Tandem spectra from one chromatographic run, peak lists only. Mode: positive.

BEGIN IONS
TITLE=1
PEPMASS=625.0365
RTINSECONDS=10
622.0289 100
623.0313 18
540.0060 11
477.9890 4
558.0183 3
393.9700 3
475.9936 3
455.9878 2
END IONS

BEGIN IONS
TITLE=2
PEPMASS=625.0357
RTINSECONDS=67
622.0291 100
623.0324 19
540.0072 12
477.9893 4
558.0175 3
393.9724 3
475.9934 3
455.9882 2
END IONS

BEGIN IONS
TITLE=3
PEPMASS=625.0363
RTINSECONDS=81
622.0287 100
623.0306 18
540.0060 10
477.9893 4
558.0170 4
475.9932 2
455.9877 2
END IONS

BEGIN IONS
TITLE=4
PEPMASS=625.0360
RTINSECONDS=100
622.0292 100
623.0323 19
540.0062 12
558.0176 4
477.9898 4
393.9706 2
475.9936 2
END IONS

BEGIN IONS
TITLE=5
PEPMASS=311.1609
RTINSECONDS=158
311.1584 100
211.1068 36
193.0945 26
209.1296 18
293.1444 14
309.1786 10
136.0423 6
194.1114 6
111.0567 6
112.0384 5
162.0621 5
163.1201 5
END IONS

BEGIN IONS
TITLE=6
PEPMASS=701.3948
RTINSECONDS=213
701.3935 100
644.0056 9
END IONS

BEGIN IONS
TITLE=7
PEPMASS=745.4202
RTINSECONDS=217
745.4181 100
180.1046 3
END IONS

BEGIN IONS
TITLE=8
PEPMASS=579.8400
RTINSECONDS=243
89.0576 100
86.0962 88
133.0830 72
END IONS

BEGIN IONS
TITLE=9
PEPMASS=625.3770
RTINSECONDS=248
622.0291 100
623.0321 26
540.0074 12
558.0175 4
477.9888 4
475.9947 4
393.9714 3
413.9753 2
541.0098 2
END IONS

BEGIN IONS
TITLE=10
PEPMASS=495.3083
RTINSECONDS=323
495.3070 100
219.1362 5
END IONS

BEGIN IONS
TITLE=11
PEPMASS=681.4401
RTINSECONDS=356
681.4409 100
679.4682 5
END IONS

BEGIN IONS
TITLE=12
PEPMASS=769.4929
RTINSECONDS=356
769.4944 100
END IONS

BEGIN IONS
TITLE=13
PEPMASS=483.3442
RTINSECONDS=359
483.3476 100
437.2619 16
299.2629 3
END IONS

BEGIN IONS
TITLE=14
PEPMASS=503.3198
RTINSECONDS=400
503.3199 100
445.3174 23
446.3121 5
END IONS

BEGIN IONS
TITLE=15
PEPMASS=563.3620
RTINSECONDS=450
563.3599 100
563.8569 48
END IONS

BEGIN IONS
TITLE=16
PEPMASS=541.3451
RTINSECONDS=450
541.3438 100
538.3430 7
END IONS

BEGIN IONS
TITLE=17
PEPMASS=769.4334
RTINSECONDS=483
769.4360 100
295.1477 10
497.2813 6
681.3813 5
567.3084 4
END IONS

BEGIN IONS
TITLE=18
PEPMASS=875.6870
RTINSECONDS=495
449.3382 100
467.3500 59
450.3452 32
468.3546 20
469.3508 5
451.3644 2
END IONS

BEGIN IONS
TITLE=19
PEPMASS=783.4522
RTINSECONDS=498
783.4506 100
511.2896 6
295.1505 6
695.3979 4
581.3302 4
309.1669 4
682.3870 4
681.3870 3
696.4147 3
780.5626 3
512.2938 3
497.2723 3
585.2930 3
167.1082 2
END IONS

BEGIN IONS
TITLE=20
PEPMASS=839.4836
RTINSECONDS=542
839.4775 100
567.3104 8
655.3190 5
751.4352 5
295.1499 4
479.2632 4
END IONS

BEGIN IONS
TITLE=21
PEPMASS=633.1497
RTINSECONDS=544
633.1498 100
357.0644 5
184.8878 4
END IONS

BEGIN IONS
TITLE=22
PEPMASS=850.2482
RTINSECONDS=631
355.0703 100
371.1011 54
299.0632 42
356.0745 31
429.0910 31
359.0265 27
357.0688 26
223.0633 25
281.0496 18
285.0073 16
225.0390 15
430.0901 14
445.1215 14
341.0172 14
END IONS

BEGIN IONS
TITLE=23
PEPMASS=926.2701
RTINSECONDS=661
355.0699 100
371.0986 47
429.0886 40
356.0678 29
359.0275 28
223.0630 23
372.1026 22
299.0624 19
430.0915 17
357.0676 15
281.0484 13
225.0422 13
341.0176 13
266.9951 12
END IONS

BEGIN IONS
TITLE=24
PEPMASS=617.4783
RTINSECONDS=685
559.5178 100
560.5237 35
540.0049 19
475.9945 8
561.5231 7
393.9767 7
477.9862 6
455.9875 4
558.0225 3
331.9556 3
413.9774 3
245.9366 2
457.9757 2
END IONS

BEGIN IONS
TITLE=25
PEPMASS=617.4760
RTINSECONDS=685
559.5175 100
560.5197 48
540.0054 15
477.9965 13
558.0107 8
393.9737 7
475.9935 6
561.5209 6
413.9779 5
415.9718 4
455.9957 3
351.9598 3
559.4590 3
289.9395 3
END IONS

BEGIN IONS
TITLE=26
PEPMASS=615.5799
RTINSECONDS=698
615.5820 100
614.4663 4
END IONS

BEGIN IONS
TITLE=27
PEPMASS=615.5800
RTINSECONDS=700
615.5822 100
END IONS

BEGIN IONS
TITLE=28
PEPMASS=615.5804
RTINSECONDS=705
615.5795 100
END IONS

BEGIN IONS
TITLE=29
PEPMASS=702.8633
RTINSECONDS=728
226.9509 100
158.9644 20
362.9261 15
430.9124 7
294.9388 5
90.9753 4
227.9547 3
END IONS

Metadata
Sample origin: Mus musculus
Mass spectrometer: maXis
Treatment: control (no stimulation)
Latitude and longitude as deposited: 34.15 N, 118.14 W
Material: fecal pellet
Time: post-injection day 1
Extract: 50% methanol
Genotype: ChAT-Cre
Method: C18 UHPLC maXis positive
Dataset: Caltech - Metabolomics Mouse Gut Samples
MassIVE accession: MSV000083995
